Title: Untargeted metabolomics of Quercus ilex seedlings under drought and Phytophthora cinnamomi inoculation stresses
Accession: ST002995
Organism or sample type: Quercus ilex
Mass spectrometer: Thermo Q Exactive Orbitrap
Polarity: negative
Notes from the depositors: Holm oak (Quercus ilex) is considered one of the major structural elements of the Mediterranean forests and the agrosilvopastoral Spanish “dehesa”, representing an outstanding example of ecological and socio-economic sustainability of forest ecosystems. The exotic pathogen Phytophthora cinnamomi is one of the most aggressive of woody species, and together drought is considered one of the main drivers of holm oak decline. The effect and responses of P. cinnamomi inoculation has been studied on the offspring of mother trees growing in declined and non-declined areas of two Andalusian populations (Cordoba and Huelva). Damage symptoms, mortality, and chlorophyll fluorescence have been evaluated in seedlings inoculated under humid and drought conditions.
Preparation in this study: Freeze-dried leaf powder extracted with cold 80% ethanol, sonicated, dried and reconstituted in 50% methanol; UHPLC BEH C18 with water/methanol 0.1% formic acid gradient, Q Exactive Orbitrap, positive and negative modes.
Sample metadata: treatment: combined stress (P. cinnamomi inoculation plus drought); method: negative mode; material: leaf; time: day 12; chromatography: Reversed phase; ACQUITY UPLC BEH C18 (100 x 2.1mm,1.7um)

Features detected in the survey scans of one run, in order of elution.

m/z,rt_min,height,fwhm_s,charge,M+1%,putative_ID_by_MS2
301.1191,5.26,6.9e6,3,1,19,C16H17N2O4-
401.1814,5.27,8.2e6,3,1,20,
113.9887,5.27,6.4e6,3,-,-,
469.1689,5.27,4.2e6,3,1,24,
199.0975,5.28,2.1e7,4,1,10,
497.1300,5.28,5.7e6,3,1,25,
303.0508,5.30,1.0e7,3,1,18,
417.0438,5.30,6.3e6,3,1,20,
363.1196,5.30,5.5e6,4,1,18,C17H19N2O7-
165.0555,5.31,3.6e7,3,1,9,
513.1718,5.31,5.8e6,4,1,23,C22H29N2O12-
409.1350,5.33,1.1e7,3,1,18,C16H25O12-
163.0400,5.34,9.5e6,3,1,11,
113.9887,5.34,6.0e6,3,-,-,
433.1137,5.34,5.4e6,4,1,24,
203.1289,5.35,1.4e7,3,1,11,C10H19O4-
186.1135,5.37,7.0e6,3,1,9,
201.1132,5.38,9.3e6,4,1,10,C10H17O4-
387.0907,5.38,5.8e6,5,1,17,
477.1401,5.39,1.2e7,4,1,27,C23H25O11-
537.1975,5.39,9.0e6,3,1,29,C26H33O12-
479.0830,5.39,8.1e6,4,1,22,Myricetin-3-O-galactoside; C21H20O13 [M-H]-
591.1329,5.39,6.1e6,3,1,30,
245.0930,5.39,5.0e6,4,1,15,N-Acetyltryptophan; C13H14N2O3 [M-H]-
387.1659,5.41,1.3e7,4,1,20,C18H27O9-
113.9887,5.41,6.5e6,4,-,-,
433.1135,5.42,5.2e6,3,1,28,
787.2665,5.42,4.8e6,3,1,39,Eleutheroside E; C34H46O18 [M+HCOO]-
567.2080,5.42,4.8e6,3,1,28,C27H35O13-
549.1722,5.44,5.6e6,3,1,26,
401.1814,5.44,5.3e6,3,1,22,
597.2187,5.44,4.8e6,3,1,29,C28H37O14-
112.9855,5.45,3.5e8,300,1,2,
269.1394,5.45,2.4e8,3,1,15,
116.9284,5.45,2.5e7,43,-,-,
485.1875,5.45,2.5e7,3,1,21,
337.1267,5.45,1.3e7,3,1,14,C15H22NaO7-
164.9569,5.45,7.3e6,54,-,-,
259.1104,5.45,6.9e6,3,1,13,
130.9440,5.45,5.4e6,11,-,-,
321.1105,5.45,4.8e6,3,1,13,C13H22O7P-
167.0348,5.46,6.2e7,4,1,9,
363.1447,5.46,5.1e6,5,1,24,
96.9695,5.48,2.8e7,24,-,-,
281.0277,5.48,8.9e6,4,1,10,
431.1920,5.48,5.1e6,7,1,24,
363.1197,5.48,4.4e6,3,1,18,
385.1139,5.49,2.4e7,4,1,19,
507.1502,5.49,2.0e7,3,1,27,C24H27O12-
189.0768,5.49,1.6e7,3,1,8,C8H13O5-
257.0642,5.49,9.3e6,3,1,10,C9H14NaO7-
85.0658,5.49,8.5e6,3,-,-,C5H9O-
113.0606,5.49,8.0e6,3,1,7,
157.0504,5.49,5.4e6,3,1,7,C7H9O4-
115.0399,5.49,5.1e6,3,-,-,
621.1433,5.49,5.0e6,4,1,29,C26H28F3O14-
375.1658,5.49,4.6e6,4,-,-,
597.2187,5.52,4.1e6,3,1,28,C28H37O14-
203.1289,5.53,4.2e6,3,1,11,C10H19O4-
615.0995,5.54,6.2e7,3,1,31,
565.2287,5.54,1.8e7,3,1,30,C28H37O12-
439.1820,5.54,8.4e6,3,1,19,C18H31O12-
611.2343,5.54,5.9e6,3,1,34,C29H39O14-
729.0918,5.54,5.8e6,3,1,30,
523.2028,5.56,7.9e6,7,1,25,C22H35O14-
375.1658,5.59,6.5e6,4,1,17,
248.9604,5.60,3.3e7,8,1,4,C4F6NaO4-
463.1822,5.60,4.7e6,3,1,23,C20H31O12-
359.1345,5.63,9.3e6,3,1,16,C16H23O9-
433.0413,5.64,4.7e7,4,1,20,
581.2235,5.64,4.9e6,3,1,30,
537.2182,5.65,6.4e6,4,1,23,C23H37O14-
497.3345,5.67,1.0e7,3,1,25,C25H45N4O6-
503.1407,5.67,8.4e6,3,1,24,C21H27O14-
565.3215,5.67,5.4e6,4,1,31,C26H46N4NaO8-
525.2190,5.68,8.6e7,4,1,24,C22H37O14-
593.2061,5.68,1.3e7,4,1,25,C23H38NaO16-
577.1902,5.68,6.0e6,4,1,29,
459.1483,5.68,4.4e6,5,1,24,
248.9604,5.70,4.5e7,10,1,5,C4F6NaO4-
495.2084,5.71,7.5e6,5,1,24,
439.1820,5.72,1.8e7,4,1,21,C18H31O12-
507.1690,5.72,5.5e6,4,1,20,C19H32NaO14-
269.1395,5.74,1.7e7,3,1,17,C14H21O5-
113.9887,5.74,6.9e6,12,-,-,
441.1764,5.79,1.1e7,4,1,24,C21H29O10-
359.1346,5.79,8.9e6,4,1,16,C16H23O9-
431.1920,5.79,8.9e6,3,1,23,C20H31O10-
499.1799,5.79,5.4e6,3,1,21,
551.2132,5.79,5.4e6,4,1,32,C27H35O12-
447.0571,5.83,4.5e7,4,1,22,
287.0560,5.85,1.3e7,3,1,16,Dihydrokaempferol; C15H12O6 [M-H]-
599.1038,5.85,5.1e6,4,1,33,
583.2603,5.86,1.1e7,4,1,26,C25H43O15-
391.1608,5.86,1.1e7,5,1,17,C17H27O10-
459.1487,5.86,6.0e6,6,1,20,C18H28NaO12-
463.0886,5.87,6.2e7,4,1,23,
577.0808,5.87,6.2e6,4,1,24,
298.9830,5.87,4.6e6,4,1,11,
375.1657,5.87,4.5e6,4,1,19,
531.0751,5.87,4.4e6,4,1,24,
300.9988,5.89,3.7e7,3,1,15,
477.1975,5.89,5.0e6,5,1,25,C21H33O12-
96.9695,5.90,2.3e7,7,-,-,
629.2196,5.90,4.9e6,4,1,31,
537.1975,5.90,4.3e6,5,1,33,C26H33O12-
539.2132,5.92,9.6e6,5,1,29,
435.1295,5.93,2.2e7,4,1,24,Nothofagin; C21H24O10 [M-H]-
553.2499,5.94,1.1e7,4,1,25,C24H41O14-
579.2080,5.96,2.2e7,3,1,31,
455.1769,5.97,5.3e6,3,1,17,
345.1552,5.98,2.2e7,3,1,16,C16H25O8-
571.2180,5.98,1.0e7,4,1,33,C30H35O11-
355.1483,5.98,9.3e6,4,1,16,
405.1764,5.98,8.1e6,4,1,22,C18H29O10-
467.1668,5.98,6.7e6,4,1,24,
509.2028,6.00,1.9e8,4,1,28,
623.1954,6.00,4.3e7,4,1,30,
577.1898,6.00,1.1e7,4,1,31,
607.1793,6.00,1.1e7,3,1,26,
545.1791,6.00,9.5e6,3,1,25,
577.2114,6.00,7.8e6,5,1,25,C23H38NaO15-
241.1556,6.00,5.6e6,4,-,-,C12H21N2O3-
555.2077,6.00,5.5e6,4,1,29,
1019.4125,6.00,5.4e6,3,1,56,
641.1538,6.00,4.7e6,4,1,34,
567.2653,6.01,7.8e6,4,1,26,C25H43O14-
629.1143,6.01,7.5e6,3,1,34,
599.1040,6.03,4.0e7,3,1,31,
433.0773,6.03,1.3e7,4,1,22,
137.0242,6.03,7.1e6,4,1,8,C7H5O3-
713.0964,6.03,4.2e6,4,1,36,
449.2030,6.04,5.4e7,4,1,22,C20H33O11-
593.2081,6.04,4.6e6,4,1,27,
96.9695,6.05,2.2e7,7,-,-,
113.9887,6.05,6.6e6,23,-,-,
603.2445,6.05,5.2e6,4,1,33,C31H39O12-
405.1764,6.08,8.5e6,4,1,19,C18H29O10-
511.2392,6.11,5.4e6,6,1,24,C22H39O13-
435.1083,6.11,5.0e6,3,1,25,C24H19O8-
130.9440,6.11,4.4e6,12,-,-,
501.1955,6.14,9.3e6,4,1,22,
423.1506,6.14,6.2e6,3,1,18,
547.2391,6.14,5.2e6,3,1,29,
447.1870,6.14,4.8e6,4,1,19,
610.4184,6.15,4.5e7,4,1,34,C31H56N5O7-
433.2078,6.15,2.7e7,4,1,22,
523.2184,6.15,1.2e7,3,1,27,
567.2654,6.15,9.9e6,4,1,28,C25H43O14-
678.4054,6.15,9.3e6,4,1,42,
600.3894,6.15,7.3e6,4,1,31,
696.3639,6.15,5.4e6,4,1,51,
447.0930,6.15,4.3e6,4,1,22,C21H19O11-
629.1146,6.16,4.5e7,4,1,32,
743.1074,6.16,7.3e6,3,1,34,
377.1814,6.19,9.9e6,5,1,18,C17H29O9-
521.2024,6.19,8.6e6,3,1,31,C26H33O11-
96.9695,6.22,2.2e7,5,-,-,
571.2177,6.22,8.3e6,3,1,32,C30H35O11-
569.2236,6.22,6.8e6,3,1,29,C27H37O13-
343.1395,6.23,7.3e6,4,1,19,C16H23O8-
113.9887,6.23,6.8e6,4,-,-,
130.9440,6.23,5.0e6,7,-,-,
551.2136,6.25,7.4e7,4,1,29,C27H35O12-
415.1971,6.25,1.2e7,3,1,21,
479.2133,6.25,1.0e7,9,1,22,C21H35O12-
483.1852,6.25,7.5e6,4,1,22,
619.2004,6.26,1.3e7,4,1,31,C28H36NaO14-
507.2076,6.26,6.4e6,3,1,22,
203.1288,6.26,4.6e6,3,-,-,C10H19O4-
539.2133,6.27,5.1e7,4,1,28,
447.0933,6.27,3.6e7,4,1,22,Kaempferol-3-O-glucoside; C21H20O11 [M-H]-
607.2004,6.27,4.6e6,4,1,27,
653.2060,6.29,1.1e7,3,1,29,C28H36F3O14-
493.2290,6.29,5.3e6,4,1,25,C22H37O12-
503.1406,6.30,4.8e6,4,1,18,C21H27O14-
537.2548,6.31,1.8e7,3,1,28,C24H41O13-
497.1663,6.31,6.7e6,7,1,24,C23H29O12-
145.0869,6.31,4.8e6,5,1,9,
477.1040,6.34,6.3e7,4,1,24,
507.1138,6.34,6.3e6,3,1,25,
555.2071,6.34,5.9e6,3,1,27,
591.0965,6.34,5.4e6,4,1,25,C24H22F3O14-
429.1763,6.35,6.4e6,4,1,22,C20H29O10-
555.2236,6.35,5.3e6,7,1,35,C30H35O10-
557.2391,6.37,5.5e6,4,1,32,
241.1080,6.41,7.0e6,4,1,13,C12H17O5-
384.9349,6.44,5.4e6,11,-,-,
130.9440,6.44,5.3e6,6,-,-,
461.0725,6.44,4.7e6,4,1,21,
183.1025,6.45,6.7e7,4,1,10,C10H15O3-
315.1448,6.45,3.0e7,5,1,17,C15H23O7-
587.2342,6.45,2.2e7,4,1,29,
116.9284,6.45,1.7e7,27,-,-,
555.2074,6.45,5.3e6,3,1,27,
655.2218,6.45,5.2e6,5,1,28,C28H40NaO16-
197.0818,6.48,7.5e7,3,1,10,C10H13O4-
96.9695,6.48,2.2e7,20,-,-,
539.2130,6.48,1.9e7,3,1,29,
153.0920,6.48,1.9e7,3,1,10,
